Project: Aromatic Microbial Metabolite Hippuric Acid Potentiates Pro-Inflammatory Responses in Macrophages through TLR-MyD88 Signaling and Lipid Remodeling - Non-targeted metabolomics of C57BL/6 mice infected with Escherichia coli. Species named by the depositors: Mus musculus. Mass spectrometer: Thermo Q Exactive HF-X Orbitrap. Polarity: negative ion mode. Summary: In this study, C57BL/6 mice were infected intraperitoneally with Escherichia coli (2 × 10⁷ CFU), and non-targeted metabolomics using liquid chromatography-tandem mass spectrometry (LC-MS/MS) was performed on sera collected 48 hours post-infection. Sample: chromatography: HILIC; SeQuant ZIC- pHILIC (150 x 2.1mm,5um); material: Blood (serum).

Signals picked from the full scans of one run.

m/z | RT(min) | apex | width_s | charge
407.9738 | 9.18 | 1.0e5 | 7 | -
334.0108 | 9.18 | 9.6e4 | 9 | -
143.1077 | 9.20 | 5.0e6 | 10 | -
158.9520 | 9.20 | 4.7e6 | 22 | -
73.0295 | 9.20 | 2.8e6 | 35 | -
341.1089 | 9.20 | 1.4e5 | 33 | -
256.0334 | 9.20 | 1.0e5 | 6 | -
190.0156 | 9.20 | 9.5e4 | 7 | -
112.9855 | 9.22 | 7.6e5 | 92 | -
214.0342 | 9.22 | 1.4e5 | 8 | -
380.9055 | 9.22 | 1.1e5 | 29 | -
87.0451 | 9.23 | 3.6e6 | 7 | -
78.9590 | 9.25 | 1.3e6 | 5 | -
234.0417 | 9.25 | 1.3e5 | 9 | -
256.0237 | 9.25 | 1.0e5 | 8 | -
159.9514 | 9.27 | 7.0e5 | 6 | -
236.9220 | 9.27 | 1.2e5 | 6 | -
394.8808 | 9.27 | 1.0e5 | 17 | -
138.0195 | 9.29 | 5.5e6 | 7 | -
162.9566 | 9.29 | 3.7e6 | 3 | -
93.0013 | 9.29 | 8.7e5 | 80 | -
75.0087 | 9.29 | 7.8e5 | 42 | -
238.9334 | 9.29 | 2.5e5 | 19 | -
422.8518 | 9.29 | 1.8e5 | 14 | -
478.8475 | 9.29 | 1.2e5 | 12 | -
143.1076 | 9.31 | 5.2e6 | 29 | -
180.8999 | 9.31 | 2.4e6 | 6 | -
204.9127 | 9.31 | 1.7e6 | 5 | -
160.9488 | 9.31 | 5.5e5 | 16 | -
258.9112 | 9.31 | 1.6e5 | 16 | -
376.8705 | 9.31 | 1.0e5 | 19 | -
78.9590 | 9.33 | 4.1e6 | 5 | -
159.9514 | 9.33 | 8.4e5 | 11 | -
240.9340 | 9.33 | 4.2e5 | 9 | -
240.8667 | 9.33 | 1.1e5 | 8 | -
282.8901 | 9.35 | 3.2e6 | 9 | -
286.8948 | 9.35 | 7.4e5 | 7 | -
258.8771 | 9.35 | 7.1e5 | 9 | -
140.9414 | 9.35 | 6.6e5 | 15 | -
184.9385 | 9.35 | 5.7e5 | 9 | -
418.8804 | 9.35 | 4.6e5 | 15 | 1
244.9386 | 9.35 | 4.4e5 | 7 | -
360.8675 | 9.35 | 4.2e5 | 9 | 1
223.9230 | 9.35 | 4.1e5 | 8 | -
283.8897 | 9.35 | 3.0e5 | 8 | 1
262.9158 | 9.35 | 2.7e5 | 9 | -
181.9000 | 9.35 | 2.7e5 | 9 | -
224.9202 | 9.35 | 2.6e5 | 8 | -
198.9444 | 9.35 | 2.1e5 | 12 | -
160.9561 | 9.35 | 2.1e5 | 16 | -
102.9565 | 9.35 | 1.8e5 | 12 | -
284.8869 | 9.35 | 1.8e5 | 9 | -
336.8547 | 9.35 | 1.7e5 | 8 | -
194.8792 | 9.35 | 1.5e5 | 10 | -
224.9277 | 9.35 | 1.5e5 | 8 | -
496.8582 | 9.35 | 1.4e5 | 11 | 1
261.9293 | 9.35 | 1.3e5 | 10 | -
417.8841 | 9.35 | 1.3e5 | 12 | -
396.8885 | 9.35 | 1.1e5 | 8 | -
321.8960 | 9.35 | 1.0e5 | 11 | -
259.8771 | 9.35 | 1.0e5 | 9 | -
288.9027 | 9.35 | 9.9e4 | 8 | -
248.9199 | 9.35 | 9.8e4 | 5 | -
115.0763 | 9.37 | 5.1e6 | 15 | -
84.0090 | 9.37 | 2.3e6 | 6 | -
340.9029 | 9.37 | 1.1e6 | 12 | 1
147.0297 | 9.37 | 6.7e5 | 7 | -
262.9256 | 9.37 | 5.4e5 | 11 | -
300.9006 | 9.37 | 4.7e5 | 8 | -
292.0626 | 9.37 | 3.9e5 | 14 | -
318.9112 | 9.37 | 3.5e5 | 9 | -
326.8970 | 9.37 | 3.1e5 | 8 | -
400.8696 | 9.37 | 2.7e5 | 15 | -
142.9490 | 9.37 | 1.3e5 | 11 | -
202.9589 | 9.37 | 1.2e5 | 12 | -
342.8568 | 9.37 | 1.2e5 | 8 | -
344.8743 | 9.37 | 1.2e5 | 10 | -
82.9789 | 9.37 | 1.1e5 | 10 | -
178.9054 | 9.37 | 1.0e5 | 14 | -
378.8784 | 9.37 | 1.0e5 | 9 | -
87.0451 | 9.39 | 3.7e6 | 24 | -
237.9289 | 9.39 | 1.3e6 | 19 | -
89.0244 | 9.39 | 1.0e6 | 6 | -
339.9065 | 9.39 | 2.7e5 | 11 | -
322.8924 | 9.39 | 2.2e5 | 12 | 1
319.1064 | 9.39 | 1.3e5 | 18 | -
278.9204 | 9.39 | 1.2e5 | 12 | -
238.9185 | 9.39 | 1.2e5 | 10 | -
178.9515 | 9.39 | 9.9e4 | 11 | -
270.0183 | 9.39 | 9.7e4 | 11 | -
298.8930 | 9.40 | 3.1e5 | 18 | -
452.8508 | 9.40 | 9.5e4 | 10 | -
332.9173 | 9.42 | 3.9e6 | 18 | 1
314.9067 | 9.42 | 3.5e6 | 18 | -
254.9399 | 9.42 | 1.8e6 | 19 | -
392.8841 | 9.42 | 7.9e5 | 18 | 1
374.8734 | 9.42 | 6.7e5 | 18 | 1
218.9187 | 9.42 | 5.8e5 | 17 | -
315.9061 | 9.42 | 4.9e5 | 17 | -
470.8616 | 9.42 | 1.6e5 | 20 | -
296.8960 | 9.44 | 3.4e6 | 18 | -
410.8946 | 9.44 | 1.4e6 | 18 | 1
297.8956 | 9.44 | 4.8e5 | 18 | 1
488.8721 | 9.44 | 3.5e5 | 17 | 1
316.9034 | 9.44 | 2.8e5 | 18 | -
255.9395 | 9.44 | 1.8e5 | 17 | 1
256.9367 | 9.44 | 1.3e5 | 18 | -
91.0220 | 9.46 | 5.6e6 | 7 | -
108.0423 | 9.46 | 2.2e6 | 3 | -
95.9801 | 9.46 | 9.9e5 | 32 | -
156.9460 | 9.46 | 4.7e5 | 5 | -
212.0063 | 9.46 | 9.2e4 | 8 | -
80.9746 | 9.48 | 5.4e6 | 7 | -
101.0607 | 9.48 | 5.0e6 | 24 | -
116.9284 | 9.48 | 2.7e6 | 6 | -
147.0298 | 9.48 | 8.2e5 | 11 | 1
356.9077 | 9.48 | 1.4e5 | 58 | -
275.9351 | 9.48 | 1.3e5 | 34 | -
77.0284 | 9.50 | 2.0e5 | 9 | -
284.0044 | 9.50 | 1.1e5 | 7 | -
108.0423 | 9.52 | 3.7e6 | 7 | -
282.0075 | 9.52 | 1.6e6 | 9 | -
289.9934 | 9.52 | 1.7e5 | 9 | -
239.0740 | 9.52 | 1.2e5 | 7 | -
134.9233 | 9.52 | 1.2e5 | 86 | -
283.0072 | 9.52 | 1.1e5 | 9 | -
92.0474 | 9.54 | 8.1e5 | 5 | -
156.9459 | 9.54 | 5.4e5 | 7 | -
359.9849 | 9.54 | 2.8e5 | 8 | -
107.0389 | 9.54 | 1.0e5 | 7 | -
412.8247 | 9.54 | 9.9e4 | 27 | -
84.0090 | 9.56 | 2.2e6 | 15 | -
154.9473 | 9.56 | 1.2e6 | 22 | -
414.8758 | 9.56 | 5.4e5 | 29 | 1
397.8647 | 9.56 | 2.4e5 | 31 | -
105.9358 | 9.56 | 1.6e5 | 180 | -
436.8578 | 9.56 | 1.4e5 | 26 | -
137.0367 | 9.56 | 1.3e5 | 12 | -
115.0763 | 9.57 | 5.1e6 | 8 | -
157.1233 | 9.57 | 4.8e6 | 32 | -
170.9968 | 9.57 | 7.6e5 | 8 | -
395.8687 | 9.57 | 1.9e5 | 29 | -
389.9828 | 9.59 | 1.1e5 | 11 | -
103.0036 | 9.61 | 1.2e5 | 54 | -
92.0475 | 9.63 | 2.0e6 | 10 | -
159.0225 | 9.63 | 6.0e5 | 11 | -
212.9663 | 9.63 | 1.1e5 | 11 | -
466.9605 | 9.63 | 1.1e5 | 12 | -
115.0764 | 9.65 | 5.0e6 | 10 | -
96.9696 | 9.65 | 1.3e6 | 35 | -
311.0059 | 9.65 | 1.1e6 | 14 | -
76.9700 | 9.65 | 1.0e6 | 10 | -
136.0372 | 9.65 | 9.2e5 | 12 | -
388.9833 | 9.65 | 5.1e5 | 15 | -
210.9709 | 9.65 | 3.0e5 | 12 | -
119.0169 | 9.65 | 2.6e5 | 12 | -
136.0435 | 9.65 | 2.1e5 | 12 | -
119.0300 | 9.65 | 1.5e5 | 12 | -
331.0084 | 9.65 | 1.2e5 | 9 | -
297.0704 | 9.65 | 1.1e5 | 10 | -
121.0294 | 9.67 | 4.0e6 | 6 | -
117.0192 | 9.67 | 7.5e5 | 11 | -
199.0150 | 9.67 | 1.2e5 | 11 | -
312.0054 | 9.67 | 9.6e4 | 17 | -
91.0220 | 9.69 | 5.5e6 | 9 | -
101.0607 | 9.69 | 4.9e6 | 15 | -
93.0345 | 9.69 | 4.8e6 | 15 | -
87.0451 | 9.69 | 3.6e6 | 6 | -
156.9459 | 9.69 | 5.5e5 | 7 | -
76.9700 | 9.71 | 9.4e5 | 5 | -
196.9385 | 9.71 | 2.7e5 | 22 | -
116.9284 | 9.73 | 3.9e6 | 9 | -
84.0091 | 9.73 | 2.1e6 | 7 | -
144.9753 | 9.73 | 2.2e5 | 137 | -
139.0069 | 9.73 | 1.4e5 | 3 | -
210.9316 | 9.73 | 1.2e5 | 20 | -
208.9345 | 9.74 | 2.8e5 | 24 | -
156.9460 | 9.76 | 6.5e5 | 5 | -
129.0920 | 9.78 | 2.4e6 | 5 | -
76.9700 | 9.78 | 9.1e5 | 8 | -
95.9801 | 9.78 | 9.0e5 | 5 | -
474.8426 | 9.78 | 5.8e5 | 29 | 1
134.9730 | 9.78 | 3.0e5 | 29 | -
398.8620 | 9.78 | 1.6e5 | 28 | -
156.9549 | 9.78 | 1.3e5 | 25 | -
484.8797 | 9.78 | 1.1e5 | 8 | -
138.0196 | 9.80 | 5.3e6 | 5 | -
143.1076 | 9.80 | 4.8e6 | 5 | -
121.0294 | 9.80 | 3.9e6 | 8 | -
116.9285 | 9.80 | 3.7e6 | 5 | -
84.0091 | 9.80 | 2.1e6 | 5 | -
154.9473 | 9.80 | 1.5e6 | 5 | -
396.8650 | 9.80 | 6.9e5 | 31 | -
194.9397 | 9.80 | 4.6e5 | 28 | -
370.8687 | 9.80 | 3.2e5 | 28 | 1
252.9339 | 9.80 | 2.8e5 | 33 | -
358.8803 | 9.80 | 2.2e5 | 32 | -
473.8464 | 9.80 | 1.7e5 | 14 | -
178.9031 | 9.80 | 1.5e5 | 18 | -
173.9574 | 9.82 | 1.0e6 | 28 | 1
196.9386 | 9.82 | 4.3e5 | 11 | -
90.9713 | 9.82 | 2.8e5 | 76 | -
311.9016 | 9.82 | 1.8e5 | 18 | -
413.8795 | 9.82 | 1.6e5 | 29 | -
534.8096 | 9.82 | 1.1e5 | 10 | 1
274.9160 | 9.82 | 9.9e4 | 24 | -
232.9247 | 9.84 | 1.9e6 | 28 | -
310.9020 | 9.84 | 8.3e5 | 27 | -
292.8915 | 9.84 | 7.6e5 | 28 | -
233.9242 | 9.84 | 2.4e5 | 29 | -
330.9112 | 9.84 | 1.9e5 | 31 | -
406.9024 | 9.84 | 1.7e5 | 31 | 1
312.9004 | 9.84 | 1.6e5 | 31 | -
155.9469 | 9.84 | 1.5e5 | 17 | -
293.8911 | 9.84 | 1.4e5 | 27 | -
476.8395 | 9.84 | 1.4e5 | 15 | -
162.9600 | 9.84 | 1.2e5 | 18 | -
294.8897 | 9.84 | 1.2e5 | 9 | -
430.8354 | 9.84 | 1.1e5 | 19 | -
101.0607 | 9.86 | 4.8e6 | 6 | -
116.9284 | 9.86 | 4.3e6 | 3 | -
154.9473 | 9.86 | 1.8e6 | 8 | -
96.9696 | 9.86 | 1.5e6 | 8 | -
170.9969 | 9.86 | 8.6e5 | 12 | -
166.9936 | 9.86 | 8.3e5 | 53 | -
188.0927 | 9.86 | 1.5e5 | 29 | -
235.9536 | 9.86 | 1.5e5 | 29 | -
122.9675 | 9.86 | 1.2e5 | 24 | -
256.9056 | 9.86 | 1.1e5 | 10 | -
95.9801 | 9.88 | 8.8e5 | 12 | -
411.0898 | 9.88 | 2.5e5 | 28 | -
91.0220 | 9.90 | 5.3e6 | 6 | -
87.0451 | 9.90 | 3.6e6 | 11 | -
195.9057 | 9.90 | 2.4e6 | 10 | 1
117.9286 | 9.90 | 7.7e5 | 10 | 1
192.9113 | 9.90 | 7.0e5 | 16 | -
269.0128 | 9.90 | 5.0e5 | 8 | -
80.9746 | 9.90 | 4.9e5 | 7 | -
249.0265 | 9.90 | 3.4e5 | 8 | -
114.9339 | 9.90 | 2.0e5 | 27 | -
123.9463 | 9.90 | 1.8e5 | 7 | -
428.8380 | 9.90 | 1.6e5 | 35 | 1
143.9155 | 9.90 | 1.5e5 | 18 | -
118.9268 | 9.90 | 1.5e5 | 15 | -
216.8536 | 9.90 | 1.1e5 | 6 | -
237.0914 | 9.90 | 9.8e4 | 16 | -
309.0053 | 9.90 | 9.2e4 | 5 | -
247.0308 | 9.91 | 4.5e6 | 8 | -
234.9236 | 9.91 | 5.6e5 | 37 | -
246.0273 | 9.91 | 2.0e5 | 8 | -
257.9572 | 9.91 | 1.4e5 | 10 | -
124.0194 | 9.91 | 1.3e5 | 7 | -
91.0220 | 9.93 | 5.4e6 | 5 | -
101.0607 | 9.93 | 4.9e6 | 8 | -
252.9243 | 9.93 | 4.6e6 | 5 | -
174.9565 | 9.93 | 3.9e6 | 71 | -
234.9137 | 9.93 | 2.8e6 | 5 | -
312.8911 | 9.93 | 2.1e6 | 5 | -
78.9590 | 9.93 | 2.0e6 | 3 | -
330.9016 | 9.93 | 1.9e6 | 5 | 1
348.9121 | 9.93 | 8.6e5 | 5 | -
390.8686 | 9.93 | 4.8e5 | 3 | -
408.8790 | 9.93 | 4.4e5 | 3 | -
426.8894 | 9.93 | 4.4e5 | 3 | -
294.8804 | 9.93 | 3.6e5 | 5 | -
338.8873 | 9.93 | 3.3e5 | 5 | -
253.9238 | 9.93 | 3.1e5 | 5 | -
254.9210 | 9.93 | 2.8e5 | 5 | -
175.9463 | 9.93 | 2.8e5 | 8 | -
313.8905 | 9.93 | 2.8e5 | 5 | -
270.9348 | 9.93 | 2.6e5 | 5 | -
356.8979 | 9.93 | 2.3e5 | 5 | -
196.9287 | 9.93 | 1.8e5 | 5 | -
236.9104 | 9.93 | 1.6e5 | 3 | -
278.9205 | 9.93 | 1.4e5 | 7 | -
158.9440 | 9.93 | 1.2e5 | 3 | -
78.9590 | 9.95 | 4.1e6 | 6 | -
314.8801 | 9.95 | 3.2e6 | 3 | -
84.0090 | 9.95 | 2.3e6 | 10 | -
274.8723 | 9.95 | 2.3e6 | 5 | -
352.8496 | 9.95 | 6.9e5 | 5 | -
356.8614 | 9.95 | 3.5e5 | 5 | -
345.0075 | 9.95 | 2.9e5 | 6 | -
275.8721 | 9.95 | 2.7e5 | 5 | -
178.9515 | 9.95 | 2.4e5 | 6 | -
294.9153 | 9.95 | 2.0e5 | 6 | -
374.8557 | 9.95 | 1.3e5 | 6 | -
260.9101 | 9.95 | 1.2e5 | 3 | -
156.9362 | 9.95 | 1.2e5 | 6 | -
236.9027 | 9.97 | 2.2e6 | 3 | -
394.8462 | 9.97 | 1.1e6 | 5 | -
354.8385 | 9.97 | 8.0e5 | 3 | -
296.8693 | 9.97 | 5.8e5 | 5 | -
352.8903 | 9.97 | 3.8e5 | 7 | -
255.9128 | 9.97 | 3.0e5 | 5 | -
200.9432 | 9.97 | 1.1e5 | 29 | -
157.1233 | 9.99 | 4.8e6 | 16 | -
474.8128 | 9.99 | 5.7e5 | 5 | -
360.8762 | 9.99 | 1.5e5 | 7 | -
179.8843 | 9.99 | 1.0e5 | 6 | -
197.8948 | 10.01 | 1.9e6 | 16 | 1
198.8930 | 10.01 | 5.6e5 | 7 | -
456.8022 | 10.01 | 1.2e5 | 5 | -
101.0607 | 10.03 | 5.5e6 | 14 | -
121.0294 | 10.03 | 4.2e6 | 26 | -
87.0451 | 10.03 | 3.7e6 | 9 | -
610.8003 | 10.03 | 2.8e6 | 18 | 1
84.0090 | 10.03 | 2.6e6 | 10 | -
514.8279 | 10.03 | 2.8e5 | 18 | -
293.9277 | 10.03 | 1.5e5 | 19 | -
105.9698 | 10.03 | 1.1e5 | 25 | -
93.0345 | 10.05 | 5.1e6 | 20 | -
129.0920 | 10.05 | 2.6e6 | 20 | -
194.9419 | 10.05 | 1.2e6 | 5 | -
194.9511 | 10.05 | 9.8e5 | 11 | -
194.9403 | 10.05 | 9.6e5 | 9 | -
96.6921 | 10.05 | 3.9e5 | 11 | -
202.9322 | 10.05 | 3.4e5 | 8 | -
397.8896 | 10.05 | 2.2e5 | 14 | -
212.0749 | 10.05 | 1.2e5 | 7 | -
183.1390 | 10.05 | 1.0e5 | 18 | -
732.7233 | 10.07 | 4.7e5 | 15 | -
140.9764 | 10.07 | 2.3e5 | 11 | -
392.9046 | 10.07 | 2.0e5 | 12 | -
107.0501 | 10.07 | 2.0e5 | 5 | -
194.1564 | 10.07 | 1.7e5 | 14 | -
300.9091 | 10.07 | 1.5e5 | 17 | -
115.0763 | 10.08 | 5.3e6 | 18 | -
488.8774 | 10.08 | 1.6e6 | 16 | -
586.8546 | 10.08 | 7.7e5 | 12 | -
73.2317 | 10.08 | 3.4e5 | 12 | -
73.2324 | 10.08 | 2.5e5 | 16 | -
635.2464 | 10.08 | 2.4e5 | 11 | -
276.8611 | 10.08 | 2.1e5 | 12 | -
103.7126 | 10.08 | 1.7e5 | 17 | -
176.9167 | 10.08 | 1.6e5 | 9 | -
280.8479 | 10.08 | 1.6e5 | 7 | -
806.7544 | 10.08 | 1.4e5 | 12 | -
158.9252 | 10.10 | 3.2e6 | 10 | -
398.8861 | 10.10 | 8.0e5 | 16 | -
178.9401 | 10.10 | 7.9e5 | 11 | -
80.9632 | 10.10 | 5.7e5 | 11 | -
176.9403 | 10.10 | 4.2e5 | 9 | -
684.8320 | 10.10 | 3.7e5 | 9 | -
103.7137 | 10.10 | 1.7e5 | 16 | -
185.0817 | 10.10 | 1.5e5 | 19 | -
195.7413 | 10.10 | 1.5e5 | 12 | -
317.8683 | 10.10 | 1.2e5 | 16 | -
316.8689 | 10.12 | 1.7e6 | 18 | -
96.9761 | 10.12 | 1.3e6 | 6 | -
194.9520 | 10.12 | 1.2e6 | 7 | -
294.9274 | 10.12 | 8.6e5 | 14 | -
298.8584 | 10.12 | 6.7e5 | 17 | -
634.7459 | 10.12 | 6.6e5 | 16 | 1
496.8634 | 10.12 | 3.7e5 | 16 | -
97.2482 | 10.12 | 3.7e5 | 11 | -
176.9550 | 10.12 | 1.5e5 | 14 | -
612.8043 | 10.12 | 1.4e5 | 10 | -
194.9539 | 10.14 | 4.2e5 | 6 | -
176.9428 | 10.14 | 2.7e5 | 17 | -
194.9254 | 10.14 | 2.6e5 | 8 | -
194.9696 | 10.14 | 2.6e5 | 15 | -
782.8088 | 10.14 | 1.7e5 | 11 | -
178.8842 | 10.18 | 9.5e5 | 30 | -
96.9727 | 10.18 | 5.8e5 | 15 | -
294.8717 | 10.18 | 3.0e5 | 15 | -
446.8203 | 10.18 | 2.6e5 | 28 | -
78.9648 | 10.18 | 1.7e5 | 10 | -
75.0087 | 10.20 | 6.8e5 | 43 | -
133.0141 | 10.20 | 2.1e5 | 24 | -
163.0616 | 10.20 | 1.2e5 | 53 | -
170.8997 | 10.20 | 1.2e5 | 9 | -
750.7334 | 10.20 | 1.0e5 | 11 | -
101.0607 | 10.22 | 5.4e6 | 6 | -
554.7792 | 10.22 | 5.3e5 | 19 | -
538.8195 | 10.22 | 2.2e5 | 10 | -
594.7625 | 10.22 | 1.5e5 | 8 | -
590.8106 | 10.22 | 1.3e5 | 19 | -
104.9999 | 10.22 | 1.2e5 | 11 | -
645.7368 | 10.22 | 1.2e5 | 15 | -
504.0114 | 10.22 | 1.0e5 | 20 | -
115.0763 | 10.23 | 5.2e6 | 19 | -
143.1076 | 10.23 | 5.1e6 | 24 | -
89.0244 | 10.23 | 1.1e6 | 48 | -
510.8591 | 10.23 | 4.3e5 | 19 | -
608.8368 | 10.23 | 1.9e5 | 24 | -
468.8874 | 10.23 | 1.4e5 | 8 | -
428.8560 | 10.23 | 1.3e5 | 20 | -
219.1754 | 10.25 | 3.9e6 | 5 | -
84.0090 | 10.25 | 2.6e6 | 14 | -
171.1390 | 10.25 | 1.7e6 | 29 | -
314.9054 | 10.25 | 1.6e6 | 42 | -
412.8823 | 10.25 | 1.3e6 | 32 | -
194.9005 | 10.25 | 6.7e5 | 30 | -
394.8558 | 10.25 | 5.4e5 | 46 | -
652.7570 | 10.25 | 5.2e5 | 16 | -
492.8332 | 10.25 | 1.7e5 | 11 | -
97.2481 | 10.25 | 1.3e5 | 7 | -
434.8047 | 10.25 | 1.1e5 | 20 | -
436.8278 | 10.27 | 7.5e5 | 33 | -
